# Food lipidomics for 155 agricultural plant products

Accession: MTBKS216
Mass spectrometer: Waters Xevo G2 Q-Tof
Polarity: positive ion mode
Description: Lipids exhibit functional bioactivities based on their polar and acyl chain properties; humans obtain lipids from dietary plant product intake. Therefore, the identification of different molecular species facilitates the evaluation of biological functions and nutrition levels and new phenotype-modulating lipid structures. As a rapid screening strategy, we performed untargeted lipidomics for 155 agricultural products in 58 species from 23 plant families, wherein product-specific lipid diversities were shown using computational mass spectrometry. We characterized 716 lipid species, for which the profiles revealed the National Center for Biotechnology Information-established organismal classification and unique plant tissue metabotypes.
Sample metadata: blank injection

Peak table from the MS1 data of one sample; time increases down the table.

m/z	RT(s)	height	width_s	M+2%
170.131	858	6.0e2	14	-
182.984	858	3.9e2	2	-
167.106	860	2.6e2	2	-
194.114	861	2.1e2	1	-
169.130	862	4.2e2	1	-
149.024	862	2.1e2	4	-
155.976	862	3.8e2	9	-
197.038	862	1.9e2	2	-
195.123	863	2.4e2	2	-
207.156	864	2.3e2	2	-
301.214	864	2.0e2	2	-
146.980	865	3.1e2	6	-
169.136	866	2.7e2	2	-
170.129	866	6.1e2	3	-
215.022	866	2.1e2	2	-
144.979	867	6.0e2	2	-
139.085	867	4.5e2	1	-
155.976	868	5.4e2	2	-
182.992	868	2.3e2	2	-
